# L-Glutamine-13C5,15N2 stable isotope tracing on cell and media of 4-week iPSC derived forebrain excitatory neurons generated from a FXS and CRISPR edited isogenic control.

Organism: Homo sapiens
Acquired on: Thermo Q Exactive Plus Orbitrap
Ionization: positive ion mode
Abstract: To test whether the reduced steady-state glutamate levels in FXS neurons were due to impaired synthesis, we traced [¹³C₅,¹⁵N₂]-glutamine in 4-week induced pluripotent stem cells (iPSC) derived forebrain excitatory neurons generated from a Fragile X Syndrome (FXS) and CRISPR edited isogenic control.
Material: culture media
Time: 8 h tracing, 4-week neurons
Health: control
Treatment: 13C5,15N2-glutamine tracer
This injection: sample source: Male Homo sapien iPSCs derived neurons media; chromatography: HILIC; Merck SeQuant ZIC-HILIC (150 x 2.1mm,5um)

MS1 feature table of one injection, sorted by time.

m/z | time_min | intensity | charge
123.117 | 2.16 | 5.8e5 | -
419.170 | 2.16 | 5.8e5 | -
211.133 | 2.16 | 5.7e5 | -
332.207 | 2.16 | 5.4e5 | -
139.112 | 2.16 | 5.2e5 | -
161.129 | 2.16 | 5.1e5 | -
274.165 | 2.16 | 5.0e5 | -
100.076 | 2.16 | 4.9e5 | -
430.301 | 2.16 | 4.8e5 | -
99.044 | 2.16 | 4.7e5 | -
241.165 | 2.16 | 4.6e5 | -
81.618 | 2.16 | 4.6e5 | -
251.164 | 2.16 | 4.3e5 | -
193.144 | 2.16 | 4.2e5 | -
125.096 | 2.16 | 4.1e5 | -
181.122 | 2.16 | 4.1e5 | -
239.164 | 2.16 | 4.1e5 | -
119.086 | 2.16 | 4.0e5 | -
675.543 | 2.16 | 3.9e5 | 1
310.147 | 2.16 | 3.6e5 | -
372.217 | 2.16 | 3.4e5 | -
193.122 | 2.16 | 3.3e5 | -
239.128 | 2.16 | 3.2e5 | -
188.128 | 2.16 | 3.1e5 | -
408.259 | 2.16 | 3.1e5 | -
209.117 | 2.16 | 3.1e5 | -
474.327 | 2.16 | 3.1e5 | -
237.148 | 2.16 | 3.0e5 | -
109.065 | 2.16 | 2.9e5 | -
219.102 | 2.16 | 2.8e5 | -
197.154 | 2.16 | 2.8e5 | -
380.228 | 2.16 | 2.8e5 | -
290.196 | 2.16 | 2.6e5 | -
719.577 | 2.16 | 2.6e5 | -
117.103 | 2.16 | 2.6e5 | -
260.149 | 2.16 | 2.4e5 | -
271.154 | 2.16 | 2.2e5 | -
425.157 | 2.16 | 2.2e5 | -
262.165 | 2.16 | 2.2e5 | -
378.249 | 2.16 | 2.2e5 | -
185.117 | 2.16 | 2.1e5 | -
81.070 | 2.16 | 2.1e5 | -
81.730 | 2.16 | 2.1e5 | -
135.081 | 2.16 | 1.9e5 | -
721.556 | 2.16 | 1.9e5 | -
161.132 | 2.16 | 1.8e5 | -
175.112 | 2.16 | 1.7e5 | -
205.122 | 2.16 | 1.6e5 | -
233.117 | 2.16 | 1.5e5 | -
191.107 | 2.16 | 1.4e5 | -
137.096 | 2.18 | 7.4e5 | -
386.275 | 2.18 | 5.1e5 | -
141.091 | 2.18 | 4.8e5 | -
107.086 | 2.18 | 3.4e5 | -
294.152 | 2.18 | 3.4e5 | -
139.075 | 2.18 | 3.1e5 | -
464.228 | 2.18 | 2.9e5 | -
814.687 | 2.18 | 2.8e5 | -
151.112 | 2.18 | 2.7e5 | -
781.593 | 2.18 | 2.6e5 | -
701.559 | 2.18 | 2.5e5 | -
171.102 | 2.18 | 2.4e5 | -
258.170 | 2.18 | 2.3e5 | -
276.142 | 2.18 | 2.3e5 | -
131.070 | 2.18 | 2.2e5 | -
78.175 | 2.18 | 1.8e5 | -
756.585 | 2.18 | 1.6e5 | -
137.133 | 2.18 | 1.2e5 | -
357.088 | 2.21 | 6.7e5 | -
204.105 | 2.21 | 6.4e5 | -
416.285 | 2.21 | 5.1e5 | -
522.356 | 2.21 | 3.7e5 | -
524.371 | 2.21 | 3.5e5 | -
352.132 | 2.21 | 3.5e5 | -
223.133 | 2.21 | 2.3e5 | -
229.144 | 2.21 | 2.1e5 | -
211.181 | 2.21 | 1.6e5 | -
191.143 | 2.21 | 1.6e5 | -
340.157 | 2.23 | 5.8e5 | -
101.060 | 2.23 | 4.1e5 | -
364.233 | 2.23 | 3.9e5 | -
81.618 | 2.23 | 3.6e5 | -
227.128 | 2.23 | 3.3e5 | -
366.248 | 2.23 | 3.2e5 | -
197.117 | 2.23 | 3.2e5 | -
251.128 | 2.23 | 3.1e5 | -
520.509 | 2.23 | 2.5e5 | -
251.185 | 2.23 | 2.1e5 | -
195.102 | 2.23 | 2.0e5 | -
520.337 | 2.23 | 2.0e5 | -
252.105 | 2.23 | 1.9e5 | -
285.170 | 2.23 | 1.8e5 | -
199.133 | 2.23 | 1.6e5 | -
274.201 | 2.23 | 1.4e5 | -
372.259 | 2.26 | 7.1e5 | -
352.233 | 2.26 | 6.2e5 | -
169.086 | 2.26 | 6.1e5 | -
115.076 | 2.26 | 5.9e5 | -
336.202 | 2.26 | 5.3e5 | -
159.117 | 2.26 | 5.0e5 | -
813.683 | 2.26 | 4.6e5 | -
155.107 | 2.26 | 4.4e5 | -
733.612 | 2.26 | 2.7e5 | -
720.588 | 2.26 | 2.6e5 | -
311.206 | 2.26 | 2.6e5 | -
336.238 | 2.26 | 2.5e5 | -
306.191 | 2.26 | 2.4e5 | -
324.202 | 2.26 | 2.4e5 | -
290.160 | 2.26 | 2.3e5 | -
279.093 | 2.26 | 1.7e5 | -
234.149 | 2.26 | 1.6e5 | -
225.112 | 2.26 | 1.6e5 | -
207.138 | 2.26 | 1.5e5 | -
298.222 | 2.26 | 1.5e5 | -
294.191 | 2.26 | 1.4e5 | -
204.138 | 2.26 | 1.3e5 | -
494.324 | 2.28 | 3.9e5 | -
273.091 | 2.28 | 3.6e5 | -
360.202 | 2.28 | 3.5e5 | -
402.269 | 2.28 | 3.3e5 | -
309.127 | 2.28 | 2.8e5 | -
215.128 | 2.28 | 2.1e5 | -
468.308 | 2.28 | 2.0e5 | -
106.053 | 2.28 | 1.7e5 | -
410.275 | 2.28 | 1.6e5 | -
306.228 | 2.28 | 1.3e5 | -
799.603 | 2.28 | 1.1e5 | -
163.112 | 2.30 | 6.5e5 | -
254.196 | 2.30 | 5.5e5 | -
172.133 | 2.30 | 2.5e5 | -
241.143 | 2.30 | 2.1e5 | -
276.180 | 2.30 | 1.6e5 | -
145.101 | 2.30 | 1.3e5 | -
257.138 | 2.30 | 1.1e5 | -
358.243 | 2.33 | 5.5e5 | -
305.136 | 2.33 | 4.4e5 | -
231.120 | 2.33 | 4.0e5 | -
261.110 | 2.33 | 3.2e5 | -
432.280 | 2.33 | 2.6e5 | -
206.058 | 2.33 | 2.4e5 | -
289.249 | 2.33 | 2.2e5 | -
198.185 | 2.33 | 1.8e5 | -
200.184 | 2.33 | 1.6e5 | -
190.090 | 2.33 | 1.5e5 | -
134.089 | 2.33 | 1.2e5 | -
314.217 | 2.35 | 4.7e5 | -
297.191 | 2.35 | 3.4e5 | -
417.154 | 2.35 | 3.3e5 | -
343.296 | 2.35 | 3.1e5 | -
388.254 | 2.35 | 2.9e5 | -
462.212 | 2.35 | 2.5e5 | -
121.086 | 2.35 | 1.9e5 | -
344.228 | 2.38 | 4.7e5 | -
219.113 | 2.38 | 4.2e5 | -
212.165 | 2.38 | 3.6e5 | -
144.102 | 2.38 | 3.0e5 | -
434.181 | 2.38 | 2.3e5 | -
224.074 | 2.38 | 1.9e5 | -
396.159 | 2.38 | 1.6e5 | -
255.123 | 2.38 | 1.3e5 | -
214.180 | 2.38 | 1.2e5 | -
98.060 | 2.38 | 1.2e5 | -
239.139 | 2.40 | 6.6e5 | 1
300.202 | 2.40 | 6.3e5 | -
174.113 | 2.40 | 4.7e5 | -
283.175 | 2.40 | 4.7e5 | -
86.061 | 2.40 | 4.4e5 | -
183.102 | 2.40 | 4.0e5 | -
558.249 | 2.40 | 3.9e5 | -
526.222 | 2.40 | 3.6e5 | -
221.170 | 2.40 | 3.4e5 | -
186.113 | 2.40 | 2.7e5 | -
198.149 | 2.40 | 2.5e5 | -
218.085 | 2.40 | 2.5e5 | -
184.061 | 2.40 | 2.3e5 | -
402.212 | 2.40 | 2.1e5 | -
220.064 | 2.40 | 1.9e5 | -
201.112 | 2.40 | 1.8e5 | -
181.086 | 2.40 | 1.7e5 | -
200.128 | 2.40 | 1.6e5 | -
238.090 | 2.40 | 1.5e5 | -
204.069 | 2.40 | 1.2e5 | -
149.096 | 2.42 | 6.1e5 | -
368.229 | 2.42 | 5.6e5 | -
285.133 | 2.42 | 4.6e5 | -
223.119 | 2.42 | 4.0e5 | -
200.074 | 2.42 | 3.3e5 | -
194.081 | 2.42 | 3.3e5 | -
131.086 | 2.42 | 3.1e5 | -
354.145 | 2.42 | 3.1e5 | -
158.118 | 2.42 | 2.6e5 | -
256.176 | 2.42 | 2.6e5 | -
206.085 | 2.42 | 2.4e5 | -
154.086 | 2.42 | 1.9e5 | -
202.090 | 2.42 | 1.8e5 | -
180.102 | 2.42 | 1.7e5 | -
190.054 | 2.42 | 1.6e5 | -
218.139 | 2.42 | 1.6e5 | -
187.144 | 2.42 | 1.6e5 | -
140.107 | 2.42 | 1.5e5 | -
